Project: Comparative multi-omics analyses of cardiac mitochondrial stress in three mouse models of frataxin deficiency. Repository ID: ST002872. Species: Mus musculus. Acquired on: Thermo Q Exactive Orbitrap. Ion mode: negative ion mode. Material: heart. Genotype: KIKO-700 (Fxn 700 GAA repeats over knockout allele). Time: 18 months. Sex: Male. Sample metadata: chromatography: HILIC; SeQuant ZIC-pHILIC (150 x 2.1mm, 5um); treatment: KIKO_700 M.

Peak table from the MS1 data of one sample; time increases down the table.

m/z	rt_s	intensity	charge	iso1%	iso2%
88.012	421	2.0e4	-	-	-
140.072	421	1.8e4	-	-	-
133.041	421	1.5e4	-	-	-
293.176	421	1.5e4	-	-	-
163.072	421	1.4e4	-	-	-
184.098	422	1.1e5	-	-	-
288.077	422	6.9e4	-	-	-
137.986	422	6.4e4	-	-	-
112.971	422	3.8e4	-	-	-
239.140	422	2.6e4	-	-	-
125.900	422	2.2e4	-	-	-
145.062	422	2.2e4	-	-	-
284.992	422	1.7e4	-	-	-
242.070	422	1.5e4	-	-	-
216.088	422	1.4e4	-	-	-
151.007	424	6.2e4	-	-	-
152.002	424	2.2e4	-	-	-
215.104	424	1.8e4	-	-	-
144.038	424	1.6e4	-	-	-
141.067	424	1.3e4	-	-	-
168.005	425	5.3e4	-	-	-
128.040	425	2.5e4	-	-	-
119.039	425	1.8e4	-	-	-
167.021	425	1.8e4	-	-	-
114.002	425	1.7e4	-	-	-
217.014	425	1.3e4	-	-	-
291.027	426	1.8e4	-	-	-
193.062	426	1.5e4	-	-	-
241.035	426	1.4e4	-	-	-
462.191	426	1.4e4	-	-	-
205.025	426	1.3e4	-	-	-
470.189	427	8.4e4	1	18	-
552.192	427	4.1e4	-	-	-
195.953	427	1.8e4	-	-	-
132.038	427	1.6e4	-	-	-
152.012	427	1.4e4	-	-	-
125.900	429	2.1e4	-	-	-
307.105	429	2.1e4	-	-	-
738.269	429	1.9e4	-	-	-
175.051	429	1.8e4	-	-	-
96.987	429	1.7e4	-	-	-
229.144	429	1.6e4	-	-	-
197.057	429	1.5e4	-	-	-
153.056	429	1.5e4	-	-	-
330.086	430	4.2e4	-	-	-
159.102	430	1.7e4	-	-	-
152.038	431	3.6e4	-	-	-
384.152	431	2.9e4	-	-	-
201.113	431	1.3e4	-	-	-
176.093	432	1.5e5	-	-	-
145.087	432	2.2e4	-	-	-
128.018	432	1.4e4	-	-	-
268.070	433	1.0e5	-	-	-
300.106	433	8.5e4	-	-	-
508.166	433	5.2e4	-	-	-
146.082	433	5.0e4	-	-	-
409.085	433	4.6e4	1	34	-
571.130	433	2.4e4	-	-	-
276.062	433	2.4e4	-	-	-
145.041	433	1.5e4	-	-	-
425.063	435	1.1e5	-	-	-
303.081	435	4.6e4	-	-	-
633.122	435	4.1e4	-	-	-
507.065	435	3.4e4	-	-	-
639.139	435	3.4e4	-	-	-
318.029	435	2.7e4	-	-	-
847.198	435	2.4e4	-	-	-
365.050	435	2.2e4	-	-	-
117.075	435	2.0e4	-	-	-
202.029	435	2.0e4	-	-	-
176.056	435	1.7e4	-	-	-
754.264	435	1.6e4	-	-	-
593.113	435	1.5e4	-	-	-
158.127	435	1.5e4	-	-	-
119.025	435	1.5e4	-	-	-
266.089	435	1.4e4	-	-	-
209.057	435	1.4e4	-	-	-
181.051	435	1.3e4	-	-	-
352.051	436	6.5e4	-	-	-
218.094	436	4.7e4	-	-	-
825.216	436	2.6e4	-	-	-
803.234	436	2.5e4	-	-	-
327.029	436	2.2e4	-	-	-
267.054	436	2.1e4	-	-	-
376.092	436	2.1e4	-	-	-
615.094	436	1.7e4	-	-	-
218.089	436	1.7e4	-	-	-
289.055	436	1.6e4	-	-	-
123.028	436	1.6e4	-	-	-
119.031	436	1.4e4	-	-	-
410.130	437	6.1e4	-	-	-
392.120	437	5.6e4	-	-	-
267.088	437	5.5e4	-	-	-
325.032	437	5.5e4	-	-	-
218.114	437	4.6e4	-	-	-
219.101	437	2.2e4	-	-	-
106.981	437	2.0e4	-	-	-
192.991	437	1.5e4	-	-	-
302.065	438	6.0e4	-	-	-
120.996	438	2.9e4	-	-	-
177.048	438	1.9e4	-	-	-
112.056	438	1.4e4	-	-	-
116.043	438	1.4e4	-	-	-
108.974	438	1.3e4	-	-	-
351.035	440	4.0e4	-	-	-
304.062	440	3.1e4	-	-	-
326.124	440	2.8e4	-	-	-
188.056	440	2.7e4	-	-	-
353.032	440	1.4e4	-	-	-
431.079	441	6.5e4	-	-	-
514.215	441	2.7e4	-	-	-
125.900	441	2.0e4	-	-	-
140.072	441	1.4e4	-	-	-
191.078	442	7.5e4	-	-	-
130.094	442	1.9e4	-	-	-
491.088	442	1.9e4	-	-	-
163.051	442	1.8e4	-	-	-
246.134	442	1.6e4	-	-	-
130.083	443	4.8e4	-	-	-
169.025	443	1.6e4	-	-	-
132.094	443	1.5e4	-	-	-
388.159	443	1.3e4	-	-	-
491.138	443	1.3e4	-	-	-
306.156	445	9.8e4	-	-	-
212.090	445	7.3e4	-	-	-
84.951	445	6.0e4	-	-	-
130.083	445	3.8e4	-	-	-
288.077	445	3.7e4	-	-	-
272.099	445	3.6e4	-	-	-
488.163	445	3.0e4	-	-	-
177.088	445	1.6e4	-	-	-
109.034	445	1.3e4	-	-	-
167.932	446	8.6e4	-	-	-
274.981	446	7.3e4	-	-	-
147.066	446	3.0e4	-	-	-
370.079	446	1.9e4	-	-	-
125.047	446	1.5e4	-	-	-
188.046	446	1.4e4	-	-	-
169.929	447	3.3e4	-	-	-
131.054	447	1.7e4	-	-	-
181.072	449	2.1e4	-	-	-
141.023	449	2.0e4	-	-	-
125.900	449	1.7e4	-	-	-
109.000	450	3.2e4	-	-	-
256.971	450	2.5e4	-	-	-
276.978	450	2.4e4	-	-	-
131.057	450	2.0e4	-	-	-
177.048	450	1.5e4	-	-	-
152.012	450	1.3e4	-	-	-
167.021	451	3.3e4	-	-	-
109.001	451	2.9e4	-	-	-
128.031	451	2.2e4	-	-	-
141.012	451	2.1e4	-	-	-
197.045	451	1.8e4	-	-	-
215.082	452	7.2e4	1	25	-
292.140	452	5.2e4	-	-	-
168.014	452	2.6e4	-	-	-
221.089	452	1.7e4	-	-	-
132.982	454	4.2e4	-	-	-
456.995	454	3.2e4	-	-	-
256.996	454	2.9e4	-	-	-
246.981	454	2.5e4	-	-	-
338.998	454	1.6e4	-	-	-
125.900	454	1.4e4	-	-	-
142.998	455	1.2e5	-	-	-
381.009	455	8.8e4	1	15	-
359.015	455	6.5e4	1	21	-
365.031	455	4.9e4	1	24	-
219.977	455	3.9e4	-	-	-
463.012	455	3.2e4	-	-	-
523.020	455	2.1e4	-	-	-
155.010	455	1.7e4	-	-	-
190.018	455	1.5e4	-	-	-
460.176	455	1.4e4	-	-	-
343.037	455	1.3e4	-	-	-
173.118	455	1.3e4	-	-	-
144.038	455	1.2e4	-	-	-
283.028	456	1.3e5	-	-	-
202.026	456	1.0e5	-	-	-
127.001	456	5.5e4	-	-	-
441.018	456	4.1e4	-	-	-
176.981	456	4.1e4	-	-	-
174.041	456	2.2e4	-	-	-
157.025	456	1.8e4	-	-	-
236.992	456	1.6e4	-	-	-
139.023	456	1.6e4	-	-	-
177.048	456	1.5e4	-	-	-
250.996	456	1.5e4	-	-	-
374.992	458	5.1e4	-	-	-
194.955	458	2.7e4	-	-	-
447.034	458	2.1e4	-	-	-
204.000	458	1.9e4	-	-	-
172.958	458	1.9e4	-	-	-
300.009	459	2.3e4	-	-	-
356.965	459	2.2e4	-	-	-
234.033	459	2.2e4	-	-	-
178.978	459	1.8e4	-	-	-
175.025	459	1.8e4	-	-	-
190.072	459	1.6e4	-	-	-
352.105	459	1.3e4	-	-	-
202.987	460	2.8e4	-	-	-
285.026	460	2.2e4	-	-	-
102.028	460	2.1e4	-	-	-
258.984	460	1.6e4	-	-	-
111.028	460	1.5e4	-	-	-
538.998	460	1.4e4	-	-	-
179.014	460	1.3e4	-	-	-
166.993	460	1.3e4	-	-	-
138.028	460	1.3e4	-	-	-
187.010	462	2.0e4	-	-	-
263.053	462	1.9e4	-	-	-
185.118	462	1.7e4	-	-	-
245.052	462	1.6e4	-	-	-
305.023	463	3.5e4	-	-	-
373.077	463	1.8e4	-	-	-
76.012	463	1.5e4	-	-	-
187.072	463	1.4e4	-	-	-
165.056	463	1.4e4	-	-	-
153.067	463	1.3e4	-	-	-
203.023	464	1.4e5	-	-	-
285.086	464	7.9e4	1	19	-
221.025	464	2.7e4	-	-	-
194.082	464	2.1e4	-	-	-
443.075	464	1.9e4	-	-	-
200.020	464	1.9e4	-	-	-
127.034	464	1.4e4	-	-	-
108.974	464	1.3e4	-	-	-
144.992	464	1.3e4	-	-	-
141.067	464	1.2e4	-	-	-
185.043	465	7.6e4	-	-	-
149.989	465	4.9e4	-	-	-
261.029	465	2.9e4	-	-	-
367.088	465	2.4e4	-	-	-
256.020	465	1.8e4	-	-	-
345.094	465	1.6e4	-	-	-
137.967	465	1.6e4	-	-	-
232.046	465	1.5e4	-	-	-
177.048	465	1.4e4	-	-	-
470.038	465	1.4e4	-	-	-
177.034	465	1.4e4	-	-	-
206.046	465	1.3e4	-	-	-
263.014	465	1.3e4	-	-	-
302.099	467	5.7e4	-	-	-
255.019	467	5.4e4	-	-	-
226.057	467	4.0e4	-	-	-
282.119	467	2.8e4	-	-	-
278.055	467	2.6e4	-	-	-
237.008	467	2.1e4	-	-	-
204.030	467	1.8e4	-	-	-
197.057	467	1.4e4	-	-	-
208.000	467	1.4e4	-	-	-
361.072	468	2.7e4	-	-	-
83.014	468	1.6e4	-	-	-
191.035	468	1.6e4	-	-	-
230.047	469	1.1e5	-	-	-
388.036	469	4.0e4	-	-	-
312.112	469	3.2e4	-	-	-
372.058	469	2.8e4	-	-	-
209.067	469	2.7e4	-	-	-
149.043	469	2.0e4	-	-	-
206.002	469	1.9e4	-	-	-
261.041	469	1.8e4	-	-	-
234.976	469	1.8e4	-	-	-
454.061	469	1.4e4	-	-	-
128.018	469	1.3e4	-	-	-
223.020	471	9.7e4	-	-	-
306.033	471	6.3e4	-	-	-
290.055	471	4.3e4	-	-	-
233.022	471	3.3e4	-	-	-
165.077	471	2.3e4	-	-	-
219.007	471	2.2e4	-	-	-
137.010	471	1.7e4	-	-	-
371.149	471	1.3e4	-	-	-
112.988	472	7.1e4	-	-	-
220.996	472	4.3e4	-	-	-
262.995	472	2.3e4	-	-	-
284.030	472	2.2e4	-	-	-
188.035	472	2.0e4	-	-	-
179.017	472	1.7e4	-	-	-
177.048	472	1.7e4	-	-	-
153.055	472	1.6e4	-	-	-
260.021	472	1.6e4	-	-	-
356.964	472	1.6e4	-	-	-
94.981	472	1.3e4	-	-	-
143.021	473	3.0e4	-	-	-
180.022	473	1.8e4	-	-	-
174.012	473	1.7e4	-	-	-
429.050	473	1.5e4	-	-	-
134.895	474	1.1e5	-	-	-
149.988	474	4.8e4	-	-	-
154.026	474	4.0e4	-	-	-
292.031	474	3.5e4	-	-	-
150.042	474	3.1e4	-	-	-
136.892	474	3.0e4	-	-	-
125.900	474	1.8e4	-	-	-
119.025	474	1.5e4	-	-	-
192.103	476	1.6e4	-	-	-
112.012	476	1.4e4	-	-	-
218.999	476	1.4e4	-	-	-
139.023	476	1.4e4	-	-	-
232.037	477	1.9e4	-	-	-
144.038	477	1.6e4	-	-	-
267.066	477	1.5e4	-	-	-
203.014	478	2.7e4	-	-	-
139.033	478	2.5e4	-	-	-
411.019	478	2.4e4	-	-	-
242.097	478	2.1e4	-	-	-
405.003	478	2.0e4	-	-	-
146.013	478	1.9e4	-	-	-
389.025	478	1.9e4	-	-	-
144.045	478	1.9e4	-	-	-
395.042	478	1.5e4	-	-	-
187.048	479	1.5e5	-	-	-
343.049	479	3.3e4	-	-	-
283.041	479	2.5e4	-	-	-
239.066	481	4.3e4	-	-	-
301.981	481	2.9e4	-	-	-
222.016	481	2.5e4	-	-	-
146.082	483	8.9e4	-	-	-
389.037	483	7.1e4	-	-	-
293.033	484	1.6e5	-	-	-
217.012	484	5.9e4	-	-	-
138.031	484	4.7e4	-	-	-
146.983	486	1.2e5	-	-	-
233.078	486	8.6e4	-	-	-
281.051	486	7.6e4	-	-	-
296.073	486	7.5e4	-	-	-
92.032	486	7.3e4	-	-	-
251.071	486	2.8e4	-	-	-
175.025	486	1.6e4	-	-	-
395.042	487	1.9e4	-	-	-
119.947	488	9.5e4	-	-	-
174.002	488	7.7e4	-	-	-
143.046	488	6.9e4	-	-	-
280.067	488	5.8e4	-	-	-
300.112	488	2.8e4	-	-	-
373.060	489	3.0e4	-	-	-
126.998	491	1.4e5	-	-	-
171.015	491	1.1e5	-	-	-
188.049	491	4.4e4	-	-	-
189.046	492	1.1e5	-	-	-
263.041	492	8.8e4	-	-	-
128.072	492	8.6e4	-	-	-
359.027	492	7.3e4	-	-	-
150.019	492	5.4e4	-	-	-
148.980	492	2.3e4	-	-	-
159.102	492	1.7e4	-	-	-
88.820	493	1.1e5	-	-	-
269.054	493	8.3e4	-	-	-
262.048	493	2.2e4	-	-	-
136.891	494	4.4e4	-	-	-
222.969	494	4.0e4	-	-	-
329.016	496	8.5e4	-	-	-
186.992	496	5.7e4	-	-	-
182.049	497	1.5e5	-	-	-
116.928	497	1.0e5	-	-	-
210.983	497	8.2e4	-	-	-
151.026	497	7.4e4	-	-	-
285.094	497	6.8e4	-	-	-
172.031	497	5.4e4	-	-	-
248.017	497	5.0e4	-	-	-
114.024	497	4.4e4	-	-	-
140.969	497	4.4e4	-	-	-
225.098	497	3.9e4	-	-	-
389.025	497	2.1e4	-	-	-
356.964	497	1.7e4	-	-	-
201.053	498	1.1e5	-	-	-
228.009	498	6.1e4	-	-	-
313.039	498	6.0e4	-	-	-
124.007	498	1.9e4	-	-	-
201.049	498	1.7e4	-	-	-
201.057	498	1.7e4	-	-	-
190.051	498	1.7e4	-	-	-
340.086	498	1.3e4	-	-	-
208.054	498	1.3e4	-	-	-
190.036	499	9.5e4	-	-	-
198.075	499	6.4e4	-	-	-
127.004	499	4.8e4	-	-	-
172.061	499	3.7e4	-	-	-
274.961	499	3.4e4	-	-	-
163.025	499	3.3e4	-	-	-
229.997	499	1.4e4	-	-	-
123.902	500	6.5e4	-	-	-
203.029	500	1.3e4	-	-	-
96.009	502	6.3e4	-	-	-
152.046	502	6.0e4	-	-	-
209.989	502	2.9e4	-	-	-
364.087	502	2.8e4	-	-	-
431.586	502	1.6e4	-	-	-
220.996	503	6.7e4	-	-	-
274.061	503	6.0e4	-	-	-
258.083	503	4.8e4	-	-	-
181.009	503	2.7e4	-	-	-
338.071	503	2.6e4	-	-	-
168.078	504	6.6e4	-	-	-
305.023	504	2.6e4	-	-	-
85.004	504	2.3e4	-	-	-
192.958	505	1.1e5	-	-	-
283.028	505	9.4e4	-	-	-
256.068	505	5.7e4	-	-	-
